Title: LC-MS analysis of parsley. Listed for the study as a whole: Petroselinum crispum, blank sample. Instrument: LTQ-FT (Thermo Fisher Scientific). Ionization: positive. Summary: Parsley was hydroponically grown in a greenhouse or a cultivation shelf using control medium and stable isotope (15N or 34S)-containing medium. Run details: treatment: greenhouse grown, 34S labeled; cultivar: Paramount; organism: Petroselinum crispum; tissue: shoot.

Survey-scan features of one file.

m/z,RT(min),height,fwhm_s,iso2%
480.4385,42.47,2.8e4,22,-
344.1393,42.47,2.3e4,19,-
672.2129,42.50,6.6e4,12,9
843.2200,42.50,5.4e4,12,-
649.9957,42.50,3.5e4,20,-
534.1820,42.50,3.3e4,12,-
643.3178,42.50,3.0e4,40,-
1381.1854,42.50,2.6e4,10,-
799.2096,42.50,2.4e4,10,-
552.5028,42.50,2.4e4,20,-
346.1381,42.50,2.2e4,14,-
1104.9781,42.50,2.1e4,14,-
346.1121,42.53,1.1e5,12,-
344.1165,42.53,6.5e4,14,-
550.2137,42.53,5.3e4,12,-
581.5769,42.53,4.2e4,14,-
526.1905,42.53,3.9e4,20,-
670.2177,42.53,3.5e4,10,-
613.8856,42.53,3.4e4,14,-
480.4311,42.53,2.8e4,10,-
462.1609,42.53,2.7e4,18,-
736.6579,42.53,2.7e4,14,-
552.4954,42.53,2.6e4,24,-
481.2080,42.53,2.5e4,15,-
690.6187,42.53,2.5e4,26,-
536.2341,42.53,2.3e4,14,-
490.2285,42.53,2.2e4,9,-
1104.9585,42.53,2.1e4,30,-
456.1867,42.56,1.0e5,14,-
497.1819,42.56,6.1e4,17,-
473.2132,42.56,5.5e4,14,-
492.2443,42.56,4.0e4,17,-
535.2754,42.56,2.1e4,12,-
641.1720,42.59,4.4e4,12,-
537.1242,42.59,4.1e4,16,-
503.3066,42.61,3.4e4,14,-
649.9835,42.61,3.1e4,20,-
830.3823,42.61,2.1e4,12,-
430.3013,42.64,5.5e4,18,-
423.2007,42.64,4.7e4,19,-
848.3923,42.64,4.1e4,10,-
899.2472,42.64,3.8e4,14,-
581.5625,42.64,3.7e4,14,-
402.2632,42.64,3.0e4,18,-
613.8703,42.64,2.4e4,12,-
576.2292,42.64,2.3e4,18,-
480.4236,42.64,2.1e4,18,-
649.9751,42.67,2.7e4,5,-
554.3539,42.67,2.6e4,12,-
536.3101,42.67,2.3e4,14,-
736.6360,42.67,2.3e4,12,-
443.1914,42.70,6.3e4,13,-
612.2504,42.70,4.4e4,17,-
541.3224,42.70,4.4e4,12,-
385.1859,42.70,4.0e4,14,-
581.5498,42.70,3.1e4,5,-
526.1666,42.70,2.8e4,9,-
649.9637,42.70,2.7e4,5,-
613.8568,42.70,2.3e4,5,-
717.2610,42.70,2.3e4,12,-
736.6193,42.70,2.1e4,9,-
653.2824,42.73,5.8e4,17,-
390.1760,42.73,4.5e4,15,-
339.1076,42.73,3.4e4,19,-
425.0928,42.73,3.4e4,22,-
934.3935,42.73,2.7e4,11,-
859.2151,42.73,2.6e4,11,-
626.2467,42.73,2.0e4,13,-
511.2548,42.76,2.7e4,15,-
547.2393,42.76,2.2e4,22,-
527.2289,42.79,6.5e4,12,-
471.2623,42.79,5.6e4,15,-
564.1928,42.79,3.7e4,26,-
561.3121,42.79,2.9e4,14,-
581.5973,42.79,2.9e4,8,-
526.2083,42.79,2.7e4,6,-
613.9074,42.79,2.2e4,8,-
249.0605,42.79,2.2e4,15,-
413.1079,42.83,1.1e5,23,-
586.2500,42.83,4.1e4,16,-
842.2363,42.83,3.7e4,18,-
633.2761,42.83,2.2e4,12,-
482.2601,42.83,2.2e4,47,-
825.2088,42.83,2.1e4,18,-
552.5030,42.83,2.0e4,22,-
526.2023,42.86,3.4e4,14,-
581.5896,42.86,3.3e4,12,-
650.0124,42.86,3.2e4,10,-
462.2733,42.86,2.8e4,16,-
480.4452,42.86,2.4e4,12,-
736.6778,42.86,2.1e4,10,-
581.5819,42.89,3.9e4,18,-
480.4394,42.89,2.2e4,20,-
736.6648,42.89,2.2e4,20,-
249.0607,42.89,2.1e4,14,-
449.2384,42.93,1.0e5,14,-
892.3464,42.93,7.1e4,22,14
896.3775,42.93,6.6e4,14,12
287.1854,42.93,4.2e4,14,-
551.1037,42.93,4.0e4,18,-
